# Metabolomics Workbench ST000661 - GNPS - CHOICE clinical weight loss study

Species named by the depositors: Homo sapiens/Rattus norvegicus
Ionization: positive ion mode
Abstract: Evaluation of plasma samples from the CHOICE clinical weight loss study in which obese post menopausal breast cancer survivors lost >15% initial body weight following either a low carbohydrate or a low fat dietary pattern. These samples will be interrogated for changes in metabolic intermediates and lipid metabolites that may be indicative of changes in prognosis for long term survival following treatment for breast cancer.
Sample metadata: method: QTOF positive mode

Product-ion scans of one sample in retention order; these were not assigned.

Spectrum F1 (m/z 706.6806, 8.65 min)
|M/Z|height|
|:---|:---|
|243.211|15|
|385.356|20|
|407.317|24|
|409.329|56|
|411.346|50|
|433.329|54|
|437.365|14|
|461.360|28|
|463.383|21|
|547.469|100|
|573.490|50|
|601.517|58|
|689.569|29|
|706.684|30|

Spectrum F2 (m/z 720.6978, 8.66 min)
|M/Z|height|
|:---|:---|
|59.058|4|
|59.067|30|
|184.069|16|
|579.544|100|
|720.697|51|

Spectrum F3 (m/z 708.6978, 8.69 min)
|M/Z|height|
|:---|:---|
|409.333|42|
|434.331|92|
|436.339|32|
|462.351|19|
|463.366|44|
|548.466|21|
|548.484|59|
|549.474|52|
|549.497|28|
|575.495|28|
|593.518|86|
|691.473|48|
|691.616|39|
|708.691|100|

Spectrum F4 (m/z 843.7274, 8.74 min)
|M/Z|height|
|:---|:---|
|184.073|22|
|783.563|2|
|825.712|1|
|843.726|100|

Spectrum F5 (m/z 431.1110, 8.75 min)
|M/Z|height|
|:---|:---|
|116.969|20|
|134.981|3|
|152.989|2|
|195.036|78|
|237.084|100|
|431.112|7|

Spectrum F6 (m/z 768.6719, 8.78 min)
|M/Z|height|
|:---|:---|
|155.110|1|
|184.074|5|
|239.238|2|
|467.374|37|
|467.411|3|
|495.404|41|
|497.362|1|
|547.485|3|
|549.496|2|
|579.531|32|
|627.531|3|
|627.548|5|
|766.152|2|
|768.667|100|

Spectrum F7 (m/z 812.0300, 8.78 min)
|M/Z|height|
|:---|:---|
|184.074|4|
|441.987|12|
|515.903|5|
|618.004|100|
|812.030|34|

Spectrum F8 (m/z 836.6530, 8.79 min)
|M/Z|height|
|:---|:---|
|184.071|5|
|217.017|6|
|361.275|8|
|476.386|11|
|642.615|30|
|642.651|3|
|651.527|3|
|672.627|3|
|695.607|1|
|695.635|2|
|716.455|2|
|777.599|2|
|777.623|1|
|836.646|100|

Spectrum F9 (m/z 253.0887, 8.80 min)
|M/Z|height|
|:---|:---|
|59.064|42|
|88.939|3|
|114.954|4|
|116.969|80|
|134.979|5|
|152.990|3|
|195.036|100|
|253.090|9|

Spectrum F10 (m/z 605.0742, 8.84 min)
|M/Z|height|
|:---|:---|
|217.018|100|
|308.931|3|
|411.048|96|
|587.052|12|
|605.071|16|

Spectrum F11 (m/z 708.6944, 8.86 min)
|M/Z|height|
|:---|:---|
|59.065|17|
|409.331|55|
|411.347|72|
|435.347|56|
|437.362|43|
|463.377|38|
|465.395|14|
|491.408|34|
|519.440|28|
|521.456|25|
|547.471|28|
|575.501|78|
|603.534|10|
|708.695|100|

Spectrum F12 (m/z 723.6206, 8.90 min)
|M/Z|height|
|:---|:---|
|50.982|4|
|59.072|13|
|184.074|2|
|502.312|12|
|551.339|17|
|591.367|13|
|663.451|100|
|705.446|19|
|706.496|65|
|723.624|77|

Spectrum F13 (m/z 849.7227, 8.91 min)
|M/Z|height|
|:---|:---|
|59.064|6|
|184.074|5|
|283.235|5|
|550.509|6|
|576.510|8|
|637.630|7|
|655.652|100|
|656.670|7|
|657.639|5|
|724.348|6|
|748.603|6|
|789.545|9|
|789.595|6|
|791.616|8|

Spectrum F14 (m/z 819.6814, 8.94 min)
|M/Z|height|
|:---|:---|
|59.065|3|
|184.071|5|
|547.477|1|
|549.476|2|
|563.458|2|
|604.547|2|
|634.574|6|
|656.632|1|
|656.661|1|
|673.638|6|
|737.578|2|
|759.582|3|
|783.606|3|
|819.687|100|

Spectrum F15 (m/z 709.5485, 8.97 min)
|M/Z|height|
|:---|:---|
|407.317|4|
|411.341|5|
|412.351|9|
|435.346|10|
|435.370|4|
|436.348|18|
|437.360|6|
|438.364|11|
|464.379|6|
|549.482|13|
|550.487|56|
|576.504|14|
|604.539|5|
|709.550|100|

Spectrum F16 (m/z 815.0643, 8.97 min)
|M/Z|height|
|:---|:---|
|184.070|2|
|324.910|9|
|340.898|6|
|342.947|3|
|427.011|54|
|445.018|6|
|603.028|100|
|603.074|3|
|621.038|96|
|797.056|63|
|815.070|43|

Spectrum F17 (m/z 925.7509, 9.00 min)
|M/Z|height|
|:---|:---|
|59.064|2|
|184.070|2|
|185.081|1|
|339.289|1|
|579.528|1|
|602.539|2|
|614.507|1|
|759.573|1|
|865.601|1|
|890.693|2|
|909.716|7|
|922.802|1|
|925.744|100|

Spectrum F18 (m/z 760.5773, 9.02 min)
|M/Z|height|
|:---|:---|
|184.074|24|
|461.362|3|
|463.376|16|
|465.393|11|
|489.390|8|
|491.409|2|
|517.430|5|
|545.453|4|
|571.464|4|
|573.480|9|
|599.493|7|
|725.609|4|
|743.615|10|
|760.584|100|

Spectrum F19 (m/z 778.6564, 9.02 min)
|M/Z|height|
|:---|:---|
|221.046|19|
|313.275|4|
|461.293|13|
|473.329|24|
|491.342|5|
|547.471|9|
|549.483|18|
|549.504|5|
|575.494|7|
|710.377|10|
|743.623|88|
|760.663|5|
|761.638|14|
|778.654|100|

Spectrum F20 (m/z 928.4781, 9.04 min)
|M/Z|height|
|:---|:---|
|59.064|2|
|843.425|5|
|870.415|2|
|870.445|4|
|901.466|17|
|901.491|7|
|928.474|100|

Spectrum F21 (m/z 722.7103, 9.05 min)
|M/Z|height|
|:---|:---|
|59.064|11|
|423.347|10|
|425.361|25|
|435.342|8|
|437.362|10|
|449.361|20|
|451.379|10|
|463.378|11|
|547.469|11|
|561.485|12|
|575.502|15|
|589.513|9|
|686.649|10|
|722.712|100|

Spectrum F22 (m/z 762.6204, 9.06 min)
|M/Z|height|
|:---|:---|
|184.073|100|
|463.385|13|
|464.384|14|
|465.385|25|
|466.399|17|
|467.395|15|
|467.414|13|
|489.394|13|
|490.398|12|
|572.477|11|
|573.487|13|
|575.496|14|
|601.530|11|
|745.624|22|

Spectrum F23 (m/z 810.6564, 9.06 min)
|M/Z|height|
|:---|:---|
|184.074|42|
|285.221|4|
|489.392|8|
|491.406|16|
|495.434|4|
|513.399|6|
|515.405|4|
|523.470|8|
|537.452|13|
|565.480|14|
|593.515|4|
|599.511|4|
|621.488|5|
|810.662|100|

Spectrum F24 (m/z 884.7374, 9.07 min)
|M/Z|height|
|:---|:---|
|184.073|8|
|217.016|4|
|573.484|5|
|575.498|3|
|585.443|2|
|587.458|2|
|611.463|2|
|613.471|2|
|690.574|15|
|849.716|1|
|853.729|2|
|867.712|3|
|881.943|3|
|884.741|100|

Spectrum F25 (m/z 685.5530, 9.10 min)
|M/Z|height|
|:---|:---|
|411.344|48|
|411.363|15|
|412.353|82|
|439.374|54|
|440.382|89|
|467.405|23|
|468.414|100|
|495.438|44|
|496.442|64|
|496.471|11|
|523.473|13|
|524.480|69|
|552.505|19|
|685.554|73|

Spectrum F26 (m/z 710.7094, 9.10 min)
|M/Z|height|
|:---|:---|
|155.143|3|
|183.175|5|
|211.204|3|
|411.346|29|
|437.363|13|
|439.378|48|
|465.392|66|
|467.407|26|
|493.425|100|
|519.817|2|
|521.454|77|
|549.489|7|

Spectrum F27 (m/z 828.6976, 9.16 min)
|M/Z|height|
|:---|:---|
|59.065|3|
|184.073|3|
|195.036|1|
|517.420|1|
|571.471|1|
|573.497|1|
|599.498|8|
|601.515|3|
|645.469|2|
|645.495|1|
|768.509|2|
|769.485|7|
|811.635|6|
|828.697|100|

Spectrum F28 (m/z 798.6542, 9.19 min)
|M/Z|height|
|:---|:---|
|184.073|7|
|453.384|10|
|477.392|12|
|479.408|6|
|575.506|6|
|597.495|10|
|716.585|12|
|716.604|15|
|738.438|11|
|780.547|7|
|780.723|12|
|781.626|8|
|781.646|11|
|798.664|100|

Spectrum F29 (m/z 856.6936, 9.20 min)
|M/Z|height|
|:---|:---|
|545.453|46|
|547.468|100|
|573.486|18|
|597.494|20|
|599.501|14|
|600.507|6|
|601.520|6|
|611.478|5|
|625.517|9|
|761.508|16|
|761.536|6|
|773.543|19|
|791.563|10|
|839.677|33|

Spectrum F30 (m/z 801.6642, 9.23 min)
|M/Z|height|
|:---|:---|
|59.065|22|
|184.075|100|
|219.179|9|
|505.418|4|
|598.496|21|
|716.561|10|
|716.588|39|
|741.602|21|
|741.623|5|
|765.598|16|
|783.572|11|
|783.600|22|
|784.639|53|

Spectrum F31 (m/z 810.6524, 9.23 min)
|M/Z|height|
|:---|:---|
|184.074|34|
|465.393|14|
|523.473|10|
|537.320|4|
|537.399|9|
|537.445|16|
|551.507|6|
|565.479|10|
|571.465|4|
|599.501|5|
|623.501|8|
|627.533|6|
|793.631|9|
|810.660|100|

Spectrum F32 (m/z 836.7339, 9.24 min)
|M/Z|height|
|:---|:---|
|491.407|7|
|515.410|16|
|523.470|7|
|537.451|29|
|549.488|33|
|563.469|33|
|565.479|16|
|577.514|5|
|591.499|22|
|597.494|10|
|599.509|5|
|819.650|7|
|819.711|12|
|836.729|100|

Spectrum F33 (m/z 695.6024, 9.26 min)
|M/Z|height|
|:---|:---|
|319.225|2|
|580.538|100|
|687.560|7|
|695.609|14|

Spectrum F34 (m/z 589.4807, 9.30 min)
|M/Z|height|
|:---|:---|
|109.108|2|
|135.118|2|
|175.152|2|
|175.172|3|
|201.044|28|
|219.057|6|
|395.071|36|
|469.068|2|
|589.483|100|

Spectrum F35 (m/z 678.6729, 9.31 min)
|M/Z|height|
|:---|:---|
|252.271|7|
|264.269|42|
|282.277|3|
|292.289|2|
|292.308|5|
|580.537|17|
|642.660|4|
|658.599|3|
|660.661|100|
|678.674|22|

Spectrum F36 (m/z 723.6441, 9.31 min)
|M/Z|height|
|:---|:---|
|59.063|4|
|551.332|43|
|578.534|100|
|663.433|36|
|663.454|89|

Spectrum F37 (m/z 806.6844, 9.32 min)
|M/Z|height|
|:---|:---|
|184.075|29|
|313.274|6|
|495.439|59|
|523.472|32|
|549.484|17|
|575.506|14|
|577.517|44|
|603.532|13|
|767.610|16|
|767.643|8|
|788.602|8|
|789.657|16|
|803.543|8|
|806.682|100|

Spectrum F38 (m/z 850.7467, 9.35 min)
|M/Z|height|
|:---|:---|
|522.524|9|
|537.491|15|
|551.470|18|
|563.504|16|
|565.486|11|
|577.477|22|
|577.505|9|
|591.496|18|
|768.607|7|
|815.662|15|
|833.726|12|
|843.634|10|
|843.702|8|
|850.744|100|

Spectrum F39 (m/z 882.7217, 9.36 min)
|M/Z|height|
|:---|:---|
|547.468|2|
|561.444|4|
|563.469|2|
|571.469|13|
|573.489|10|
|575.500|7|
|599.496|3|
|623.498|4|
|625.515|5|
|651.542|3|
|847.674|2|
|864.755|2|
|865.706|6|
|882.725|100|

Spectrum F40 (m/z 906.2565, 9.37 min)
|M/Z|height|
|:---|:---|
|73.054|1|
|147.067|1|
|207.034|4|
|221.085|4|
|267.004|2|
|281.052|7|
|295.114|1|
|341.017|9|
|355.067|11|
|429.087|18|
|489.056|2|
|575.500|1|
|613.483|1|
|906.253|100|

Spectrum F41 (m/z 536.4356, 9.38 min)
|M/Z|height|
|:---|:---|
|81.074|11|
|109.098|9|
|119.088|18|
|145.112|11|
|187.147|12|
|195.125|12|
|197.146|17|
|211.153|13|
|221.128|27|
|229.216|18|
|247.152|19|
|281.062|20|
|444.371|19|
|536.440|100|

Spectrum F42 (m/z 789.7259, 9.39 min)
|M/Z|height|
|:---|:---|
|489.393|26|
|490.397|39|
|491.408|46|
|492.411|60|
|493.421|68|
|494.426|100|
|518.428|38|
|544.444|25|
|546.459|30|
|572.472|33|
|574.493|30|
|600.503|56|
|602.518|27|
|772.652|72|

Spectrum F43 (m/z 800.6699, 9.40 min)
|M/Z|height|
|:---|:---|
|264.269|14|
|479.409|7|
|481.429|3|
|501.386|3|
|502.499|12|
|505.421|3|
|522.521|3|
|527.371|5|
|599.500|12|
|718.603|3|
|782.736|80|
|783.641|4|
|793.628|4|
|800.671|100|

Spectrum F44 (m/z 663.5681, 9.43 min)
|M/Z|height|
|:---|:---|
|203.180|6|
|243.205|6|
|277.219|15|
|295.226|25|
|295.246|9|
|369.350|96|
|369.370|15|
|383.145|12|
|439.194|28|
|469.209|7|
|495.269|68|
|551.325|49|
|607.384|69|
|663.562|100|

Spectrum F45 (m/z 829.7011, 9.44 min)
|M/Z|height|
|:---|:---|
|59.065|6|
|133.982|1|
|184.074|1|
|184.079|2|
|495.427|7|
|573.518|5|
|577.535|2|
|603.550|6|
|646.478|2|
|744.626|18|
|793.619|10|
|829.697|100|

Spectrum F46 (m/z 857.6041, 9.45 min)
|M/Z|height|
|:---|:---|
|195.036|96|
|493.415|8|
|493.431|12|
|543.435|8|
|565.466|16|
|599.490|20|
|599.511|8|
|601.514|13|
|762.510|42|
|773.548|9|
|774.547|6|
|792.557|15|
|797.450|37|
|857.593|100|

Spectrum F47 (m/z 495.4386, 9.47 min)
|M/Z|height|
|:---|:---|
|71.092|6|
|95.087|6|
|211.208|5|
|259.066|26|
|495.437|100|

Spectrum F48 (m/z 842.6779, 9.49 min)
|M/Z|height|
|:---|:---|
|523.483|20|
|544.441|75|
|545.448|100|
|546.456|75|
|547.465|97|
|549.488|26|
|551.501|18|
|575.495|19|
|598.498|56|
|599.495|71|
|601.508|22|
|819.642|63|
|824.581|26|
|825.688|100|

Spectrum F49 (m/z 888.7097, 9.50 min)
|M/Z|height|
|:---|:---|
|569.457|6|
|575.499|27|
|589.492|5|
|591.497|6|
|601.511|5|
|603.529|6|
|615.494|15|
|621.483|8|
|828.698|6|
|853.734|7|
|869.709|10|
|871.730|7|
|871.758|7|
|888.702|100|

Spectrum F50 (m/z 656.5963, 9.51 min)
|M/Z|height|
|:---|:---|
|147.115|3|
|247.235|6|
|309.048|46|
|369.350|100|
|549.294|13|
|579.355|6|
|591.361|6|
|591.384|9|
|621.424|6|

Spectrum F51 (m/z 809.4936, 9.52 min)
|M/Z|height|
|:---|:---|
|184.073|13|
|435.440|15|
|521.450|7|
|523.457|9|
|536.331|12|
|549.485|17|
|551.499|7|
|551.530|5|
|552.499|7|
|552.523|7|
|577.517|38|
|577.533|23|
|578.525|32|
|809.500|100|

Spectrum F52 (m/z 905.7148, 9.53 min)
|M/Z|height|
|:---|:---|
|59.064|7|
|571.472|6|
|577.521|36|
|591.496|45|
|603.541|20|
|617.508|29|
|619.450|6|
|623.514|7|
|769.627|7|
|820.640|30|
|845.541|11|
|845.647|15|
|890.686|6|
|905.725|100|

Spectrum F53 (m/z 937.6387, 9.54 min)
|M/Z|height|
|:---|:---|
|217.019|12|
|743.613|100|
|847.542|2|
|915.691|2|
|920.743|5|
|937.652|97|

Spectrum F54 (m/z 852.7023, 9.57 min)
|M/Z|height|
|:---|:---|
|505.426|4|
|507.434|7|
|531.437|3|
|533.452|6|
|555.436|4|
|559.465|4|
|593.510|6|
|597.482|4|
|611.504|5|
|770.629|22|
|835.680|7|
|835.721|4|
|845.659|30|
|852.703|100|

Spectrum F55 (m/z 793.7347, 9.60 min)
|M/Z|height|
|:---|:---|
|491.406|34|
|493.423|100|
|494.426|70|
|495.434|99|
|496.436|57|
|519.438|58|
|521.448|45|
|522.450|40|
|547.468|60|
|548.466|44|
|575.501|48|
|603.530|41|
|604.528|35|
|776.676|45|

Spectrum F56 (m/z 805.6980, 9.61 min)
|M/Z|height|
|:---|:---|
|59.064|7|
|222.046|2|
|223.044|2|
|493.404|2|
|545.469|3|
|549.476|2|
|622.502|2|
|745.616|5|
|746.479|2|
|787.605|2|
|787.672|4|
|788.658|2|
|795.643|42|
|805.699|100|

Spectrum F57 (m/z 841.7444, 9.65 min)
|M/Z|height|
|:---|:---|
|519.441|15|
|520.441|33|
|521.455|67|
|522.458|100|
|544.445|16|
|568.443|22|
|570.459|19|
|573.485|19|
|574.489|45|
|576.505|17|
|596.476|15|
|598.489|16|
|602.522|24|
|824.683|63|

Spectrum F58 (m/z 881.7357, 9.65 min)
|M/Z|height|
|:---|:---|
|59.063|2|
|59.070|1|
|339.289|1|
|541.403|2|
|575.495|4|
|576.502|10|
|603.539|2|
|687.574|9|
|796.648|19|
|821.390|2|
|821.600|2|
|821.656|9|
|823.671|5|
|881.735|100|

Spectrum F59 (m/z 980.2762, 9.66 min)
|M/Z|height|
|:---|:---|
|221.084|3|
|266.996|1|
|281.053|7|
|295.100|1|
|341.020|2|
|355.068|5|
|415.025|1|
|415.060|1|
|429.064|1|
|429.085|11|
|503.103|13|
|592.075|2|
|821.669|3|
|980.278|100|

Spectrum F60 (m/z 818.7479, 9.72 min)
|M/Z|height|
|:---|:---|
|519.435|28|
|520.443|26|
|521.452|86|
|522.460|100|
|523.462|99|
|544.443|36|
|545.450|60|
|546.458|30|
|547.464|43|
|572.476|26|
|573.483|44|
|575.495|51|
|601.510|28|
|801.689|91|

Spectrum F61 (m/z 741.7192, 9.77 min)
|M/Z|height|
|:---|:---|
|439.377|4|
|440.382|6|
|467.409|60|
|468.413|100|
|495.440|19|
|496.444|39|
|523.471|13|
|524.474|32|
|551.502|16|
|552.506|48|
|739.327|2|

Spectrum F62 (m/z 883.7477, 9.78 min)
|M/Z|height|
|:---|:---|
|59.065|4|
|571.470|21|
|573.485|22|
|586.504|2|
|597.483|18|
|599.500|4|
|625.532|2|
|798.661|7|
|823.615|2|
|847.667|2|
|851.703|2|
|851.737|2|
|866.696|2|
|883.744|100|

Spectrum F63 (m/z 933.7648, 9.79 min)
|M/Z|height|
|:---|:---|
|59.065|6|
|59.072|3|
|357.131|3|
|597.491|3|
|771.633|3|
|772.645|7|
|848.676|70|
|873.640|10|
|873.685|24|
|873.748|4|
|875.699|20|
|897.691|47|
|930.713|5|
|933.756|100|

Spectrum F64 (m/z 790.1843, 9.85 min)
|M/Z|height|
|:---|:---|
|729.967|100|
|729.990|20|

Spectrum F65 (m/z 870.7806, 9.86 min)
|M/Z|height|
|:---|:---|
|547.469|25|
|548.475|56|
|549.478|50|
|571.466|20|
|572.474|33|
|573.481|54|
|574.491|34|
|575.494|58|
|576.506|46|
|577.508|49|
|596.475|34|
|597.478|47|
|599.493|28|
|853.719|100|

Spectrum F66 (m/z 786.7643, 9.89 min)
|M/Z|height|
|:---|:---|
|184.074|100|
|236.239|7|
|264.268|23|
|509.464|4|
|516.511|9|
|530.523|4|
|530.546|5|
|586.588|3|
|784.105|5|
|784.147|6|
|786.766|88|

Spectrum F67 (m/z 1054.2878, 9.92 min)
|M/Z|height|
|:---|:---|
|184.073|41|
|185.075|15|
|185.088|5|
|281.050|18|
|355.067|6|
|415.025|14|
|429.088|9|
|503.106|33|
|666.018|12|
|770.645|9|
|796.673|6|
|1054.302|100|

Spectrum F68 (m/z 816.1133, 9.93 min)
|M/Z|height|
|:---|:---|
|184.074|20|
|237.238|4|
|263.253|5|
|324.911|5|
|427.012|40|
|428.011|23|
|428.029|18|
|445.018|5|
|501.933|5|
|603.029|38|
|604.035|90|
|621.029|23|
|622.042|100|
|798.054|98|

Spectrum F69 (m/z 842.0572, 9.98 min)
|M/Z|height|
|:---|:---|
|236.239|37|
|263.267|13|
|264.264|42|
|265.260|32|
|453.006|17|
|507.429|18|
|521.453|27|
|521.497|18|
|535.479|46|
|538.468|37|
|561.571|66|
|568.505|19|
|628.990|50|
|629.987|100|

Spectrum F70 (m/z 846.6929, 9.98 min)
|M/Z|height|
|:---|:---|
|546.460|27|
|547.465|50|
|548.475|69|
|549.482|100|
|550.490|90|
|551.493|86|
|572.475|52|
|573.479|85|
|574.490|55|
|575.493|72|
|577.509|19|
|600.505|43|
|601.509|58|
|829.718|88|

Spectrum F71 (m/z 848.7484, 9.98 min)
|M/Z|height|
|:---|:---|
|548.476|5|
|549.480|6|
|550.486|9|
|551.491|13|
|552.496|6|
|553.499|4|
|573.482|6|
|574.487|7|
|575.492|11|
|576.503|5|
|577.504|5|
|602.512|4|
|831.730|12|
|848.753|100|

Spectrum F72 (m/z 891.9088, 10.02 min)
|M/Z|height|
|:---|:---|
|261.220|12|
|262.253|15|
|337.273|11|
|547.469|10|
|549.482|12|
|571.467|37|
|573.483|97|
|575.500|100|
|597.484|87|
|599.499|69|
|601.517|17|
|610.591|14|
|611.593|33|
|853.726|17|

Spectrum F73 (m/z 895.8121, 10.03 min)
|M/Z|height|
|:---|:---|
|311.239|8|
|549.487|64|
|550.491|100|
|573.488|8|
|574.488|16|
|575.502|9|
|576.505|15|
|596.475|9|
|621.485|13|
|622.490|30|
|623.500|10|
|624.505|20|
|650.522|11|
|878.731|31|

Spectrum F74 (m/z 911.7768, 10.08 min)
|M/Z|height|
|:---|:---|
|59.065|5|
|339.295|5|
|573.493|7|
|575.500|11|
|597.488|25|
|599.501|41|
|601.515|36|
|623.494|4|
|623.510|8|
|625.521|6|
|826.693|17|
|879.742|4|
|894.746|6|
|911.771|100|

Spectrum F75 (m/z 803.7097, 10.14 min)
|M/Z|height|
|:---|:---|
|135.117|3|
|263.238|2|
|473.438|3|
|521.464|6|
|521.809|3|
|523.469|10|
|547.468|13|
|547.489|5|
|549.489|6|
|575.499|14|
|577.518|7|
|603.569|3|
|785.698|15|
|803.712|100|

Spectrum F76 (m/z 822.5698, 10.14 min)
|M/Z|height|
|:---|:---|
|522.456|39|
|523.470|51|
|524.475|90|
|525.480|42|
|547.472|39|
|548.472|100|
|549.477|83|
|550.488|38|
|551.493|38|
|575.505|34|
|576.504|78|
|577.508|63|
|578.521|17|
|579.524|15|

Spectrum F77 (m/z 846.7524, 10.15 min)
|M/Z|height|
|:---|:---|
|263.236|8|
|313.273|4|
|547.469|67|
|549.485|100|
|550.480|4|
|573.484|88|
|575.499|82|
|577.514|7|
|601.515|69|
|603.530|7|
|811.713|6|
|829.725|28|
|844.066|5|
|846.750|46|

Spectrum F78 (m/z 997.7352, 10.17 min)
|M/Z|height|
|:---|:---|
|195.036|100|
|599.508|16|
|601.509|19|
|623.503|13|
|624.503|25|
|649.520|34|
|650.522|45|
|651.527|34|
|652.541|65|
|698.511|16|
|937.538|21|
|937.735|16|
|977.754|23|
|980.764|26|

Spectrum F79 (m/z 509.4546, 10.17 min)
|M/Z|height|
|:---|:---|
|116.969|5|
|195.037|6|
|253.258|3|
|509.455|100|

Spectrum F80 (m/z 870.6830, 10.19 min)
|M/Z|height|
|:---|:---|
|313.273|16|
|523.469|85|
|549.487|43|
|551.502|100|
|571.471|13|
|573.488|19|
|575.505|22|
|597.486|65|
|599.501|19|
|603.532|32|
|625.512|17|
|851.711|28|
|853.723|36|
|870.690|12|

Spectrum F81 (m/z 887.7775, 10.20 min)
|M/Z|height|
|:---|:---|
|59.064|3|
|263.237|4|
|313.272|3|
|337.270|3|
|549.481|3|
|573.485|19|
|575.500|31|
|577.516|13|
|599.499|27|
|601.515|18|
|603.532|3|
|855.738|6|
|869.844|3|
|887.774|100|

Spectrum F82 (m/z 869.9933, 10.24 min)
|M/Z|height|
|:---|:---|
|236.232|25|
|264.273|56|
|265.268|22|
|266.280|10|
|288.244|8|
|577.502|12|
|587.509|16|
|588.578|23|
|589.595|17|
|589.608|16|
|599.500|24|
|855.742|9|
|866.727|100|
|867.047|14|

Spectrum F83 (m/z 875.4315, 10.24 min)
|M/Z|height|
|:---|:---|
|573.493|10|
|574.489|36|
|575.496|64|
|576.506|78|
|577.509|93|
|578.521|53|
|579.523|54|
|599.500|20|
|600.505|71|
|601.509|100|
|602.517|16|
|603.524|10|
|839.731|11|
|857.747|63|

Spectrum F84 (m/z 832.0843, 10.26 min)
|M/Z|height|
|:---|:---|
|123.117|3|
|211.203|3|
|239.236|7|
|495.437|9|
|521.844|3|
|523.469|100|
|551.500|67|
|551.542|3|
|552.515|3|
|575.482|3|
|575.511|5|
|575.596|5|
|577.503|3|
|813.708|6|

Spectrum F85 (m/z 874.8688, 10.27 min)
|M/Z|height|
|:---|:---|
|551.496|12|
|573.486|14|
|574.489|44|
|575.497|74|
|576.505|45|
|577.514|87|
|578.522|82|
|579.524|86|
|599.500|18|
|600.506|67|
|601.511|100|
|603.523|14|
|839.735|15|
|857.750|63|

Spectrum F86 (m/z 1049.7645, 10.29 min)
|M/Z|height|
|:---|:---|
|116.969|11|
|184.093|2|
|195.036|100|
|827.713|14|
|855.730|36|
|855.753|10|
|891.742|8|
|891.766|3|
|903.727|15|
|936.543|10|
|964.703|5|

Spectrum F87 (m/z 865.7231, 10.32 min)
|M/Z|height|
|:---|:---|
|237.220|6|
|239.236|7|
|247.242|5|
|265.252|11|
|311.258|3|
|313.274|4|
|339.288|6|
|547.469|3|
|549.484|75|
|551.500|16|
|575.500|70|
|577.515|67|
|603.531|55|
|865.720|100|

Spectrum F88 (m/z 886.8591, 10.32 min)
|M/Z|height|
|:---|:---|
|263.237|3|
|563.502|8|
|575.503|5|
|587.501|54|
|589.518|100|
|591.532|15|
|599.501|49|
|601.517|42|
|603.533|5|
|613.514|13|
|615.532|3|
|627.533|5|
|851.750|4|
|869.757|32|

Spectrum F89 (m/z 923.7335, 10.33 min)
|M/Z|height|
|:---|:---|
|311.235|6|
|312.237|5|
|576.503|4|
|577.518|48|
|578.521|100|
|602.525|5|
|623.502|12|
|624.506|26|
|649.514|13|
|650.524|25|
|903.739|46|
|905.854|7|
|906.765|21|
|920.857|5|

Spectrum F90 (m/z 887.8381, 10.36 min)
|M/Z|height|
|:---|:---|
|587.502|29|
|588.505|53|
|589.518|48|
|590.520|100|
|591.535|22|
|592.537|40|
|599.503|33|
|600.505|79|
|601.519|20|
|602.524|36|
|614.520|25|
|852.748|12|
|869.846|23|
|870.758|71|

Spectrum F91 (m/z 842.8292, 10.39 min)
|M/Z|height|
|:---|:---|
|236.237|14|
|250.255|2|
|264.266|12|
|264.291|1|
|368.395|1|
|369.361|1|
|586.596|23|
|586.629|1|
|614.623|9|
|840.071|2|
|840.141|2|
|842.825|100|
